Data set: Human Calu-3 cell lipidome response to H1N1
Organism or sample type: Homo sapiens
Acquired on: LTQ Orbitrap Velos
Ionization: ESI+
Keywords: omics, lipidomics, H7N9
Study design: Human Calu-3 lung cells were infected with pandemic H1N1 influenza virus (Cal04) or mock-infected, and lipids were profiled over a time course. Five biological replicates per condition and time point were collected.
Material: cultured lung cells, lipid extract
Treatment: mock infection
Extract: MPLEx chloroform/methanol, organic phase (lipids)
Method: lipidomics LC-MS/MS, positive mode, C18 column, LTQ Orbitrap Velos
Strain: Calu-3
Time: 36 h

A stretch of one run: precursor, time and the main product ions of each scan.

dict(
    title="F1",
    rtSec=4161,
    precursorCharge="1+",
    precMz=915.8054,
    msms={898.9161: 999, 633.5287: 767, 634.6588: 681, 897.7925: 635, 647.6318: 598, 659.6473: 579, 855.6208: 500, 857.9365: 352, 733.7836: 324, 661.4758: 306, 662.4004: 208, 660.5312: 201, 775.2828: 178, 610.7125: 175}
)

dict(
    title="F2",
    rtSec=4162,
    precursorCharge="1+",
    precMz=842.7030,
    msms={824.9933: 999, 184.1000: 817, 586.5999: 404, 825.9149: 393, 600.4084: 227, 558.3574: 202, 574.4547: 200, 783.8030: 192, 537.7827: 161, 392.3735: 148, 810.4366: 147, 751.3939: 136, 512.4801: 134, 603.1964: 133}
)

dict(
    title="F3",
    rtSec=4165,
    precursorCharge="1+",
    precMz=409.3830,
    msms={257.2436: 999, 271.2729: 928, 205.1949: 421, 149.1387: 404, 327.3345: 397, 283.3307: 364, 215.1769: 341, 203.1585: 302, 163.2092: 258, 217.1805: 232, 201.1976: 225, 297.2860: 214, 325.1573: 209, 273.2277: 202}
)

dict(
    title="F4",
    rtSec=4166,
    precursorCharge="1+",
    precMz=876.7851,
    msms={595.4634: 999, 597.4823: 938, 859.7697: 848, 817.5959: 819, 621.4540: 786, 623.5034: 599, 599.5246: 462, 577.5675: 338, 575.5639: 235, 576.6436: 161, 579.5656: 151, 578.5924: 143, 602.5861: 117, 649.5834: 117}
)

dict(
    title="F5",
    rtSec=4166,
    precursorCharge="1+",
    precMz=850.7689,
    msms={184.0731: 999, 146.9817: 209, 791.5944: 188, 645.6197: 76, 577.5061: 74, 667.5975: 64, 95.0859: 61, 550.4834: 61, 551.4947: 52, 575.4942: 49}
)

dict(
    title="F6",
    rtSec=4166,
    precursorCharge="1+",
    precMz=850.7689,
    msms={791.6326: 999, 595.5042: 673, 571.5580: 331, 569.4741: 331, 597.5323: 307, 573.5248: 228, 623.5643: 207, 538.5902: 160, 833.7686: 136, 599.5179: 125, 577.5352: 113, 545.4135: 88, 551.6853: 74, 550.5960: 54}
)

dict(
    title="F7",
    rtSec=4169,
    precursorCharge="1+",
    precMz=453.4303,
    msms={411.2466: 999, 341.4039: 775, 141.1237: 768, 392.9969: 726, 297.3661: 707, 123.1266: 567, 179.2087: 391, 435.9780: 303, 373.3667: 301, 239.1797: 288, 354.9211: 277, 169.1764: 260, 397.4190: 257, 127.1156: 232}
)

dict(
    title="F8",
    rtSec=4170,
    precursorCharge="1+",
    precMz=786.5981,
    msms={184.0274: 999, 768.8990: 275, 759.3807: 73, 481.8947: 70, 454.7060: 58, 392.4562: 54, 504.6712: 49, 727.6022: 49, 511.5669: 48, 602.6377: 47, 775.6150: 47, 572.5389: 46, 558.6174: 46, 744.3204: 46}
)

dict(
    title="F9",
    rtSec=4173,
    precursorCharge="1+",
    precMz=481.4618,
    msms={481.4601: 999, 281.2848: 509, 169.1404: 315, 127.0746: 279, 308.2937: 254, 263.2554: 240, 309.3422: 175, 183.2034: 172, 290.2459: 107, 197.0788: 92, 137.1386: 82, 141.0783: 76, 336.3174: 74, 165.0915: 67}
)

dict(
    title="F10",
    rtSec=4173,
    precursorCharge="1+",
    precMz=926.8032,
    msms={909.7739: 999, 627.5786: 182, 645.4911: 176, 599.5300: 162, 671.5265: 161, 579.5715: 157, 626.5609: 120, 629.5652: 89, 580.5609: 83, 602.5487: 75, 603.5616: 69, 628.6073: 62, 891.8527: 61, 577.5567: 60}
)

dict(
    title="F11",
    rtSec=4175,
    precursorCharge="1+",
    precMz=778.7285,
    msms={184.0730: 999, 185.0768: 214, 186.0768: 125}
)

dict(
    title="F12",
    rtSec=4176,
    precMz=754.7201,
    msms={363.2894: 999, 509.4573: 599, 495.4409: 495, 184.0738: 422, 146.9813: 390, 95.0855: 364, 481.4291: 312, 605.4115: 246, 356.1753: 234, 464.4984: 228, 640.6112: 222, 177.8336: 208, 307.8289: 201, 104.1306: 197}
)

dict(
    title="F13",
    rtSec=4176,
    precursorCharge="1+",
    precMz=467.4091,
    msms={239.1572: 999, 155.1414: 779, 183.1689: 299, 221.1742: 153, 109.1161: 125, 137.0984: 120, 123.1202: 97, 408.2791: 61, 268.1817: 56, 449.0385: 56, 211.1814: 51, 165.1209: 50, 97.0225: 44}
)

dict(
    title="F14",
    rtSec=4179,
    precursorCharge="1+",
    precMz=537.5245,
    msms={239.3009: 999, 225.2551: 836, 169.1987: 541, 141.1612: 413, 297.2528: 407, 520.3954: 394, 517.1257: 379, 211.2009: 357, 205.0855: 325, 123.1204: 325, 281.3100: 277, 179.0561: 215, 519.4764: 213, 459.4129: 210}
)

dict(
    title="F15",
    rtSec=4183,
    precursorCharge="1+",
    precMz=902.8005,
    msms={564.6564: 999, 885.8256: 543, 563.5247: 496, 621.4749: 357, 590.5441: 292, 589.6267: 223, 599.5732: 221, 647.5853: 212, 843.7484: 207, 571.6182: 175, 649.5958: 168, 603.5820: 141, 625.4235: 108, 578.4853: 108}
)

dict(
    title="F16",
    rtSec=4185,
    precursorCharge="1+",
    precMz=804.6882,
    msms={184.0571: 999, 522.4915: 91, 252.9403: 62, 787.7365: 60, 520.5414: 44, 370.7213: 43}
)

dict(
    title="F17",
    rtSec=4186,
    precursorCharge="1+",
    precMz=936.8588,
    msms={936.8711: 999, 753.3101: 68, 924.2710: 55, 877.6506: 51, 631.4818: 42, 283.2841: 41, 919.7277: 41, 550.4213: 41, 753.9869: 40, 589.5604: 38, 685.3002: 37, 851.7051: 35, 373.4622: 35, 605.5665: 33}
)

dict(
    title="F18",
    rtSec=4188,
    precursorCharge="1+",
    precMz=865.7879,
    msms={609.5067: 999, 583.5680: 924, 847.8184: 894, 597.7209: 854, 806.6875: 797, 611.5634: 625, 610.5140: 617, 586.6023: 581, 585.4318: 580, 822.6306: 532, 573.6479: 515, 807.7476: 497, 571.5929: 487, 612.6614: 452}
)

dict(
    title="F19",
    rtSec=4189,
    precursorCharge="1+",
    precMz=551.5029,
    msms={239.2069: 999, 221.1953: 127, 266.2292: 122, 495.2813: 121, 123.0919: 104, 211.1665: 93, 137.1689: 85, 265.3021: 80, 151.1763: 54, 240.1803: 51, 267.3297: 49, 212.2197: 47}
)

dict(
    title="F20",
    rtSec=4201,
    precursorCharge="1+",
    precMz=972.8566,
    msms={972.8573: 999, 647.6005: 286, 954.9785: 254, 811.9741: 175, 953.9518: 157, 643.6381: 153, 603.6554: 111, 575.7420: 103, 913.7505: 89, 836.9049: 81, 860.9896: 80, 550.6254: 79, 688.7548: 77, 690.6544: 77}
)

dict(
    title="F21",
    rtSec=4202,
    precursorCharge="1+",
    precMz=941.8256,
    msms={659.5491: 999, 685.6570: 712, 924.2566: 669, 670.8546: 430, 661.8464: 396, 881.7820: 349, 603.0696: 344, 923.0258: 324, 643.5519: 317, 641.6902: 299, 633.6027: 286, 867.7310: 285, 658.3477: 264, 733.1827: 258}
)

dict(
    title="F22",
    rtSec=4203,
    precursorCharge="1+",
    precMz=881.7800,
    msms={184.0731: 999, 185.0767: 107, 599.4905: 52, 577.5079: 49, 576.5062: 45, 598.4878: 42}
)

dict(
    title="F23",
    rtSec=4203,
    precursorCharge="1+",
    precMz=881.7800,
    msms={881.7892: 999, 598.5428: 200, 599.5348: 160, 597.5227: 81, 625.5453: 73, 626.5625: 66, 600.5577: 66, 627.6311: 57, 624.5631: 55, 183.9974: 52, 601.5440: 42, 623.5446: 26, 576.5543: 17, 863.7455: 16}
)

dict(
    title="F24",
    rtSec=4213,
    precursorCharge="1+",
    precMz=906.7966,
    msms={624.5782: 999, 625.5563: 720, 626.5765: 451, 623.5927: 353, 627.5897: 225, 890.8917: 136, 562.6123: 108, 651.6274: 94, 650.5983: 93, 599.6008: 73, 602.6379: 72, 600.5530: 64, 889.9635: 56, 601.6661: 51}
)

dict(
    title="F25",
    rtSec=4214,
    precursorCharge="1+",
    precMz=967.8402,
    msms={949.2650: 999, 950.1698: 465, 685.7642: 273, 656.6741: 262, 907.8560: 228, 951.0793: 205, 639.5865: 199, 711.4517: 183, 321.2178: 181, 923.7678: 148, 681.7439: 147, 746.8068: 137, 555.6248: 129, 305.9690: 106}
)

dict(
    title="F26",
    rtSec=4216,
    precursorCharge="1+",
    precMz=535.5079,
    msms={307.3042: 999, 281.3104: 321, 225.2438: 317, 251.2538: 263, 289.3099: 238, 517.5669: 214, 411.9655: 183, 123.1007: 158, 155.1272: 158, 177.1593: 154, 313.2373: 151, 219.2429: 148, 149.1759: 146, 479.5256: 146}
)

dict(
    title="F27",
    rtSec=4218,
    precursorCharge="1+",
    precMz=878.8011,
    msms={184.0732: 999, 819.6212: 144, 146.9818: 105, 578.5203: 67, 673.6492: 65, 579.5238: 61, 695.6321: 57}
)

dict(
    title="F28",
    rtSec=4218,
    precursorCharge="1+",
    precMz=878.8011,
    msms={819.6309: 999, 623.5269: 212, 597.6110: 203, 578.6527: 182, 579.6351: 169, 861.8228: 163, 599.5898: 162, 577.5405: 116, 580.6261: 69, 605.6622: 68, 604.6443: 56, 581.6437: 50, 595.5691: 49, 625.6561: 47}
)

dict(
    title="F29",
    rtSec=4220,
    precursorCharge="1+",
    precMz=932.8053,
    msms={184.0730: 999, 650.5196: 244, 628.5364: 170, 649.5137: 109, 627.5343: 75, 626.5200: 70, 604.5337: 67, 625.5117: 50, 652.5349: 44}
)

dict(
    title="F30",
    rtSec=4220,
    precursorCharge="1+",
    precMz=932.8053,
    msms={932.8179: 999, 649.5753: 402, 915.7812: 376, 650.5924: 204, 625.5852: 160, 587.6041: 105, 651.5972: 96, 611.5879: 82, 626.5640: 76, 675.6122: 62, 623.6068: 57, 585.5602: 43, 652.6522: 42, 621.5309: 38}
)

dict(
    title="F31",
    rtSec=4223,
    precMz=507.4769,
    msms={307.2444: 999, 289.3084: 405, 225.1947: 225, 135.1044: 182, 125.1464: 155, 183.1962: 146, 219.1740: 144, 165.1093: 130, 121.1387: 117, 137.1391: 115, 109.1296: 114, 151.1942: 107, 191.1629: 105, 111.1195: 94}
)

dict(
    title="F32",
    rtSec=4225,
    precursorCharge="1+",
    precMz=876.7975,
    msms={577.6882: 999, 860.0298: 579, 817.7756: 458, 578.7616: 429, 818.4564: 425, 551.7187: 273, 597.6357: 265, 462.2593: 224, 344.1885: 182, 576.4376: 163, 595.4388: 161, 603.7772: 154, 308.2933: 140, 417.1713: 140}
)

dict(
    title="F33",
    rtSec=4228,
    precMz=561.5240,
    msms={561.5189: 999, 307.3181: 949, 289.2556: 514, 135.0898: 177, 191.1354: 172, 295.2815: 167, 149.1497: 160, 123.1537: 157, 237.2382: 134, 137.1032: 113, 319.2775: 112, 165.1346: 103, 205.2487: 95, 311.2896: 95}
)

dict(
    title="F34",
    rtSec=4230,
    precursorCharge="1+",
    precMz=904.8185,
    msms={566.6296: 999, 592.6569: 766, 605.5812: 529, 565.5778: 479, 538.5524: 439, 604.5547: 385, 591.5963: 367, 537.5385: 245, 887.8668: 226, 623.5448: 202, 563.6180: 123, 649.6022: 118, 564.5116: 108, 845.5999: 100}
)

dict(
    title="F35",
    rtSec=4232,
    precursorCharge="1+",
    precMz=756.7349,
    msms={738.7412: 999, 739.7036: 703, 364.3008: 574, 697.4951: 544, 183.9716: 415, 740.8787: 354, 483.4183: 337, 482.4047: 293, 698.5297: 285, 615.5428: 229, 737.9026: 202, 712.8892: 167, 551.6324: 167, 645.4680: 166}
)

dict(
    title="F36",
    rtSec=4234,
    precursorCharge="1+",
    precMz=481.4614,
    msms={281.2876: 999, 155.1317: 714, 169.1781: 530, 263.2112: 459, 127.0631: 404, 183.1302: 355, 241.2872: 354, 99.1158: 333, 253.3028: 332, 141.0609: 323, 309.2978: 310, 463.4147: 227, 113.1315: 173, 465.3101: 169}
)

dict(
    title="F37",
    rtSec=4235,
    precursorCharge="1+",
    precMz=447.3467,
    msms={289.0833: 999, 307.3047: 748, 141.1624: 610, 429.3703: 471, 431.0213: 447, 149.0586: 234, 135.1059: 146, 373.3266: 126, 405.4288: 116, 99.0797: 113, 391.3329: 109, 402.9494: 89, 133.0211: 75, 131.0260: 63}
)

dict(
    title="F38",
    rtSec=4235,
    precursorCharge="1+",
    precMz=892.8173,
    msms={650.6051: 999, 562.5888: 937, 611.6144: 757, 874.8075: 638, 564.6145: 507, 561.5927: 423, 612.6329: 355, 652.6262: 319, 610.6661: 284, 609.6042: 278, 624.4769: 252, 649.8192: 250, 563.6478: 235, 575.5636: 213}
)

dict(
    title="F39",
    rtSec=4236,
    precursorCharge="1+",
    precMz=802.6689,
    msms={677.8766: 999, 784.9684: 935, 533.0241: 895, 576.3817: 662, 791.6848: 605, 591.3614: 398, 703.4564: 334, 739.5590: 264, 633.2098: 255, 639.1718: 231, 482.7139: 229, 255.9261: 226, 727.2051: 217, 602.5776: 214}
)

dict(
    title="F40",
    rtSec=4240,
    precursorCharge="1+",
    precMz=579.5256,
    msms={266.2326: 999, 265.1981: 736, 239.1876: 427, 240.1664: 403, 267.2360: 328, 322.2745: 252, 248.2778: 203, 321.3308: 182, 505.5207: 168, 314.2490: 140, 247.2204: 137, 323.3513: 121, 504.5440: 115, 135.1091: 97}
)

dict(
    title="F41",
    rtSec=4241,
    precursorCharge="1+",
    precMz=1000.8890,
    msms={453.3220: 999, 982.2155: 910, 603.9017: 849, 955.1063: 747, 577.7653: 702, 982.9583: 669, 649.6273: 639, 520.3807: 604, 951.7910: 567, 561.7161: 439, 841.0647: 421, 942.0667: 411, 652.3314: 330, 646.2702: 326}
)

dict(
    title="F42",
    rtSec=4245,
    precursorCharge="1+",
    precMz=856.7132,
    msms={599.7652: 999, 600.8545: 783, 573.4062: 656, 546.3281: 527, 335.0188: 524, 574.8451: 522, 838.7102: 442, 637.5844: 302, 369.0817: 299, 170.9117: 272, 584.9761: 256, 802.7738: 248, 481.2589: 236, 722.2677: 223}
)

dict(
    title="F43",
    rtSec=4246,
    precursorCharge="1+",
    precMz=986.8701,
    msms={578.5232: 999, 604.6003: 802, 577.6334: 720, 969.0020: 418, 603.6178: 409, 969.8931: 295, 926.9156: 208, 928.4541: 155, 579.5398: 88, 715.5808: 85, 575.5298: 81, 662.3921: 79, 940.5302: 76, 942.6194: 72}
)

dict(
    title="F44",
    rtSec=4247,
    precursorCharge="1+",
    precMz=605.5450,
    msms={265.2510: 999, 266.2381: 978, 267.2440: 454, 531.5586: 286, 321.3405: 246, 322.3368: 242, 248.2567: 237, 340.3802: 167, 293.2727: 154, 341.3297: 134, 530.5699: 132, 249.2686: 97, 135.0815: 96, 339.4125: 79}
)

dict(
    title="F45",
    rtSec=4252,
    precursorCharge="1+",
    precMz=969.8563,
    msms={952.1705: 999, 577.5709: 296, 951.3380: 292, 953.0231: 264, 686.0453: 256, 687.6667: 231, 650.6405: 227, 614.4342: 166, 664.9583: 165, 533.8518: 159, 835.0013: 159, 907.8030: 153, 713.6002: 139, 718.5245: 127}
)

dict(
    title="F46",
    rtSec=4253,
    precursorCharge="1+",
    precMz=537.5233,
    msms={281.3228: 999, 225.2727: 547, 519.5321: 291, 141.1107: 273, 333.4106: 192, 263.2161: 182, 239.1550: 171, 221.1915: 147, 309.3211: 136, 439.3085: 127, 211.1859: 118, 411.4839: 108, 285.2017: 87, 193.2484: 84}
)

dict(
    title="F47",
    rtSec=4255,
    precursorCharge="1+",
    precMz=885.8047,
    msms={603.5296: 999, 629.5658: 589, 601.5181: 491, 867.9258: 366, 529.4451: 137, 573.5769: 101, 555.6036: 87, 527.6866: 85, 604.6615: 83, 575.4608: 64, 617.5793: 54, 341.2687: 49, 545.4532: 42}
)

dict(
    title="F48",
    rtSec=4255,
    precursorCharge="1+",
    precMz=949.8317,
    msms={889.7898: 999, 752.8296: 536, 666.6035: 452, 851.9486: 369, 735.3638: 349, 442.8081: 344, 668.4971: 294, 606.6884: 283, 667.5708: 276, 870.8772: 274, 927.5504: 268, 914.1227: 259, 639.6376: 229, 349.2947: 223}
)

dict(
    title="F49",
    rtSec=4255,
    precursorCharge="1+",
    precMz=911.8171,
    msms={629.6177: 999, 893.8992: 349, 601.5693: 330, 555.5639: 122, 573.6509: 120, 627.5968: 115, 655.6084: 101, 631.6711: 82, 603.6615: 59, 339.3294: 45, 527.5098: 43, 545.6302: 42}
)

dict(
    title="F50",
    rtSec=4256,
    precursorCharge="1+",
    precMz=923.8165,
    msms={641.5671: 999, 639.5674: 658, 905.7684: 326, 613.6332: 311, 864.6962: 300, 653.8353: 272, 906.3899: 263, 231.2569: 227, 453.2652: 212, 642.7908: 195, 371.2057: 190, 495.0073: 178, 631.6812: 172, 667.6648: 164}
)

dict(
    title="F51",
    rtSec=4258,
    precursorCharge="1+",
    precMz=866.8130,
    msms={538.6668: 999, 593.5848: 939, 567.5380: 893, 579.5988: 823, 578.6550: 773, 592.5707: 719, 566.7020: 572, 610.5874: 543, 849.8602: 487, 565.8403: 395, 537.6490: 381, 848.8528: 281, 311.2642: 273, 609.6981: 249}
)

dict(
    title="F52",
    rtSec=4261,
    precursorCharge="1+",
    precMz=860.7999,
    msms={184.0729: 999, 185.0767: 183, 186.0771: 125}
)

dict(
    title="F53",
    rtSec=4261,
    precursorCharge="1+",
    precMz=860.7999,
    msms={604.5478: 999, 842.8458: 579, 603.6658: 432, 578.5894: 264, 577.6033: 105, 575.7975: 92, 552.6652: 88, 557.5275: 84, 632.6415: 83, 843.6680: 78, 576.7134: 76, 675.9711: 70, 618.6135: 68, 622.5348: 66}
)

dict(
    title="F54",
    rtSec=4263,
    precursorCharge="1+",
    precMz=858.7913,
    msms={858.7843: 999, 184.0712: 905, 840.1368: 719, 827.0747: 408, 802.9452: 350, 367.3993: 267, 419.5132: 249, 625.3287: 245, 366.0910: 221, 604.6733: 149, 325.3219: 148, 840.9409: 136, 364.1797: 126, 645.1740: 113}
)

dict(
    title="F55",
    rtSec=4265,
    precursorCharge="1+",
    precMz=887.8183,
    msms={184.0731: 999, 185.0767: 139}
)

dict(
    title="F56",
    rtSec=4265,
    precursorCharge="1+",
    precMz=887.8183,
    msms={869.7664: 999, 631.5900: 888, 605.6652: 433, 602.4751: 384, 603.6720: 260, 865.2759: 188, 604.4236: 146, 273.1962: 138, 855.5308: 138, 574.6683: 137, 619.5938: 128, 587.8491: 124, 630.5453: 124, 556.6250: 115}
)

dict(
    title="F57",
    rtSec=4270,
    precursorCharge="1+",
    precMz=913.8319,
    msms={896.9899: 999, 895.9019: 928, 629.6973: 538, 631.6543: 459, 853.7009: 383, 563.6780: 339, 657.6543: 328, 535.5812: 315, 628.6460: 306, 583.6556: 267, 656.6777: 224, 537.6907: 191, 581.5880: 169, 630.5773: 160}
)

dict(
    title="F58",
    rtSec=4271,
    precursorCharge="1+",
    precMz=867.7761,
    msms={538.5729: 999, 612.6157: 745, 537.5619: 593, 850.8632: 328, 611.5880: 322, 626.5714: 298, 628.5516: 247, 313.1703: 197, 625.6358: 182, 627.5839: 156, 564.6827: 154, 314.2335: 152, 640.5779: 72, 370.2948: 63}
)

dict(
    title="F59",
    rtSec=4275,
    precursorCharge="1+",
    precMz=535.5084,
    msms={307.2898: 999, 289.3263: 425, 169.2110: 211, 219.1922: 207, 237.2561: 169, 149.0917: 155, 179.2048: 151, 205.2159: 145, 519.0103: 143, 163.1585: 135, 295.3316: 130, 141.0745: 128, 155.1218: 121, 269.2854: 104}
)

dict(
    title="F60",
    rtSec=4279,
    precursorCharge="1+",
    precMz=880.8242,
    msms={184.0730: 999, 607.5566: 211, 606.5526: 182, 579.5252: 132, 578.5222: 101, 581.5413: 98, 580.5364: 97, 95.0855: 67, 552.5053: 61, 553.5082: 60, 109.1013: 42, 605.5498: 42}
)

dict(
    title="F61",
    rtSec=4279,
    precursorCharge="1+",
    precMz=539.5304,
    msms={226.1838: 999, 282.2952: 811, 264.1576: 550, 281.2499: 429, 283.3312: 364, 169.1441: 305, 156.1722: 243, 141.0921: 230, 127.0884: 229, 123.0838: 222, 299.2816: 218, 343.8341: 189, 185.0971: 187, 170.1309: 184}
)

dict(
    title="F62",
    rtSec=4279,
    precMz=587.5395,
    msms={307.3107: 999, 289.3093: 503, 529.5347: 338, 305.3335: 274, 569.7309: 221, 319.2552: 216, 531.5861: 188, 135.0646: 184, 321.3727: 176, 177.0615: 152, 163.2089: 139, 377.3718: 131, 461.4298: 126, 137.0577: 124}
)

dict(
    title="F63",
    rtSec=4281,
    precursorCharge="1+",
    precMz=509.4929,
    msms={281.2177: 999, 263.2155: 534, 141.1281: 376, 225.2657: 343, 169.1943: 282, 155.1759: 280, 113.0576: 199, 211.2312: 197, 269.2484: 171, 491.3043: 165, 493.1887: 120, 127.1697: 112, 151.1298: 107, 109.1498: 104}
)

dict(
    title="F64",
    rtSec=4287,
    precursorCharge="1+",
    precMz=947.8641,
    msms={605.6183: 999, 887.8474: 893, 930.8597: 889, 929.8008: 598, 912.5316: 573, 577.6702: 493, 911.2999: 413, 918.9286: 346, 665.9423: 275, 929.0105: 242, 529.5621: 236, 637.4818: 220, 443.3870: 200, 642.6098: 199}
)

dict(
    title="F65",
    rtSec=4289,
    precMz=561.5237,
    msms={281.2213: 999, 263.2679: 963, 245.2678: 838, 307.3331: 612, 305.3520: 557, 225.2630: 400, 289.3579: 260, 155.1988: 229, 543.6198: 226, 321.3763: 205, 163.1455: 176, 121.1539: 174, 141.1625: 155, 207.2133: 152}
)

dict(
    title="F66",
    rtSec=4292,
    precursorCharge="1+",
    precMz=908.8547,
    msms={627.6007: 999, 607.5811: 673, 608.5945: 649, 625.5457: 646, 599.5476: 423, 606.6487: 401, 609.5848: 391, 605.6221: 330, 891.9396: 322, 653.6172: 320, 580.5379: 240, 579.6409: 218, 908.8510: 179, 633.7085: 162}
)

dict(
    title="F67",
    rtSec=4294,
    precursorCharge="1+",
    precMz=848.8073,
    msms={812.9094: 999, 592.5093: 532, 247.8535: 367, 300.2020: 367, 310.0241: 240}
)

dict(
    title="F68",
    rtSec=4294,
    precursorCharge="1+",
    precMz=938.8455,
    msms={921.8881: 999, 592.6343: 297, 593.6439: 276, 589.6265: 110, 655.6693: 105, 654.6229: 84, 653.6334: 82, 639.6536: 80, 591.7014: 79, 681.7471: 57, 652.6147: 45}
)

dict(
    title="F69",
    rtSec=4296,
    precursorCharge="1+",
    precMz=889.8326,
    msms={184.0729: 999, 95.0856: 460, 590.5192: 297, 109.1019: 258, 633.5914: 183, 665.0188: 177, 589.5157: 172, 506.9884: 165, 849.7059: 162, 202.9966: 157, 248.7410: 156, 850.3345: 156, 658.1181: 156, 265.2541: 154}
)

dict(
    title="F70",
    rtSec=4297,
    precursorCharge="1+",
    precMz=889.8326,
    msms={606.5460: 999, 607.6314: 926, 633.5483: 888, 605.5146: 868, 604.5162: 642, 632.7080: 627, 603.6115: 419, 871.8832: 365, 551.6190: 323, 579.4627: 315, 631.7628: 280, 661.6851: 243, 718.8051: 238, 871.2651: 237}
)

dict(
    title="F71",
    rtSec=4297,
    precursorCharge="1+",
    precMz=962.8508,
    msms={679.7500: 999, 680.6816: 540, 651.5913: 408, 625.5883: 393, 946.0046: 384, 623.6691: 327, 626.7419: 276, 681.7139: 255, 682.6868: 234, 652.5889: 221, 597.6179: 215, 708.8250: 198, 653.6688: 188, 654.5458: 171}
)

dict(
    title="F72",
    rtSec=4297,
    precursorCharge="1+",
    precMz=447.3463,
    msms={289.2362: 999, 391.3972: 803, 431.2160: 428, 440.0555: 263, 397.3618: 245, 377.4541: 189, 427.0545: 178, 195.1907: 164, 237.1971: 122, 374.0159: 103, 199.1495: 50}
)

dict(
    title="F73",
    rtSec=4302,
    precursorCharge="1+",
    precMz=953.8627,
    msms={935.9187: 999, 936.9696: 797, 935.1425: 738, 607.4863: 707, 917.8038: 546, 894.8088: 450, 928.3745: 446, 548.3882: 440, 672.7393: 402, 855.0499: 400, 938.0087: 389, 876.0078: 385, 786.9889: 357, 631.8505: 352}
)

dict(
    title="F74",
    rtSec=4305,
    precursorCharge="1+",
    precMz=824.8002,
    msms={184.0730: 999, 551.5030: 173}
)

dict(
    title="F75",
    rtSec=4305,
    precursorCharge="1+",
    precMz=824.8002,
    msms={551.4612: 999, 765.7291: 277, 807.5060: 242, 367.2516: 165, 541.5404: 161, 733.8978: 145, 722.6133: 142, 705.5800: 134, 666.6003: 134, 578.5121: 98, 768.8782: 95, 542.3463: 94, 644.7712: 90, 601.5721: 85}
)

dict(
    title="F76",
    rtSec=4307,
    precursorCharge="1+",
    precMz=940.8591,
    msms={923.9337: 999, 922.9644: 259, 880.7792: 144, 593.6036: 122, 592.6459: 119, 656.6425: 116, 655.6803: 98, 684.6238: 75, 591.6598: 69, 641.6633: 66, 659.6790: 58, 922.0267: 56, 667.8262: 53, 613.6349: 51}
)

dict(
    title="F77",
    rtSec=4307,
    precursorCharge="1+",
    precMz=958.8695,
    msms={941.8866: 999, 659.6442: 363, 657.6796: 287, 656.6328: 237, 631.7014: 179, 632.6392: 147, 924.0232: 131, 658.7012: 129, 603.5590: 123, 630.5936: 107, 607.6132: 98, 634.7295: 91, 661.5958: 90, 606.6506: 78}
)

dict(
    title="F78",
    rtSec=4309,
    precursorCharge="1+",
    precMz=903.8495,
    msms={604.6639: 999, 603.6330: 503, 886.8813: 202, 602.6027: 103, 578.7231: 66}
)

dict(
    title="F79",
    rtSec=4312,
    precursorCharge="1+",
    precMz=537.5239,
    msms={281.2295: 999, 225.2573: 394, 155.1361: 211, 239.2879: 206, 520.2301: 145, 263.2748: 126, 169.2002: 111, 127.1322: 84, 183.2228: 73, 179.1898: 62, 99.1261: 61, 257.2383: 50, 521.2334: 40}
)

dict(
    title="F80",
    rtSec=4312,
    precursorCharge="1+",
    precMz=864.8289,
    msms={847.7755: 999, 565.7286: 339, 564.6168: 324, 591.6585: 230, 590.5794: 103, 563.6945: 102, 846.7051: 72, 578.5010: 68, 579.5774: 54, 830.6240: 40}
)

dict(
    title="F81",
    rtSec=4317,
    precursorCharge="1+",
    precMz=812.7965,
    msms={489.1294: 999, 794.8975: 715, 422.2962: 398, 795.6890: 372, 557.4203: 356, 538.7338: 339, 802.4930: 292, 492.3628: 281, 739.1426: 247, 474.3623: 241, 467.4486: 230, 752.4779: 211, 411.0151: 162, 436.4554: 152}
)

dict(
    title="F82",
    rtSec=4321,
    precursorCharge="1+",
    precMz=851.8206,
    msms={851.8101: 999, 552.3618: 915, 793.6599: 640, 578.5728: 603, 834.8882: 342, 766.7070: 324, 828.2860: 323, 757.8127: 284, 551.6180: 274, 577.5583: 271, 810.6981: 269, 794.8760: 236, 564.7731: 223, 475.4497: 212}
)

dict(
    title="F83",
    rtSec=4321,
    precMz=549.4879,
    msms={549.4938: 999, 265.2160: 150, 237.2301: 119, 313.3558: 102, 211.2041: 97, 239.2304: 62, 219.2723: 42, 135.1703: 37, 121.1507: 27, 221.2744: 26, 297.2351: 23, 293.2884: 21, 151.1810: 19, 123.1111: 14}
)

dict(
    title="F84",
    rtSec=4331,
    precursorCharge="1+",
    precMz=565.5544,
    msms={309.3253: 999, 297.3530: 273, 547.5697: 263, 239.2881: 250, 169.1507: 225, 155.1146: 182, 127.1222: 178, 183.2036: 165, 282.2933: 159, 548.4772: 156, 225.2814: 155, 325.3631: 153, 327.4013: 129, 123.1475: 124}
)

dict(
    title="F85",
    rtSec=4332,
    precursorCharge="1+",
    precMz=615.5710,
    msms={373.2370: 999, 299.2504: 763, 273.2182: 661, 345.2108: 624, 317.2900: 536, 347.3087: 520, 375.3701: 420, 557.6011: 397, 271.2140: 359, 289.2970: 328, 281.3141: 306, 309.3282: 297, 327.3191: 288, 597.6572: 281}
)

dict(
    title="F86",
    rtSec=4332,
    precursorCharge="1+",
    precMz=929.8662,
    msms={911.9191: 999, 577.7266: 518, 831.1373: 440, 888.1144: 342, 619.6605: 341, 870.9525: 268, 892.8469: 247, 457.5236: 235, 871.8376: 222, 714.6954: 204, 642.8244: 175, 397.8351: 130, 899.2917: 128, 677.5277: 120}
)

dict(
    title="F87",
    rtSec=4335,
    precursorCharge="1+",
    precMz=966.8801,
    msms={949.8435: 999, 620.7523: 260, 621.6724: 167, 617.6272: 128, 683.8438: 114, 681.8499: 73, 627.6655: 72, 680.6450: 51, 682.7083: 48, 601.5603: 47, 655.6902: 45, 667.6840: 42, 709.6011: 42}
)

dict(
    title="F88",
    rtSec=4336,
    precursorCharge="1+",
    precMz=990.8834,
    msms={707.6351: 999, 708.6843: 501, 623.5153: 444, 709.6073: 345, 710.7592: 282, 624.5753: 269, 625.5848: 258, 679.6628: 206, 733.6532: 198, 626.5066: 183, 681.6846: 166, 651.6390: 156, 705.6874: 127, 645.7359: 109}
)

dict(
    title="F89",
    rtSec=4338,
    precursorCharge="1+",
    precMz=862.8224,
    msms={591.6614: 999, 845.4509: 689, 834.9015: 639, 604.8291: 627, 563.8150: 627, 579.8259: 567, 605.7444: 475, 589.5214: 428, 603.5742: 428, 258.2067: 287, 790.8728: 262, 803.9449: 204, 606.7825: 195, 801.7662: 183}
)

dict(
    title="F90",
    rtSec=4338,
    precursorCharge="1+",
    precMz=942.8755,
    msms={925.8644: 999, 592.6895: 129, 924.8374: 127, 593.6887: 124, 643.7077: 72, 685.7983: 59, 591.7269: 54, 642.8557: 43, 686.6722: 41}
)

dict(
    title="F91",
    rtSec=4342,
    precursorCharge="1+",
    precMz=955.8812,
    msms={940.0157: 999, 674.8167: 594, 673.7827: 522, 938.9347: 413, 938.1758: 412, 660.1216: 402, 603.7849: 354, 707.5312: 284, 675.6891: 207, 880.4338: 192, 396.2574: 181, 713.6373: 173, 589.4936: 155, 700.6053: 152}
)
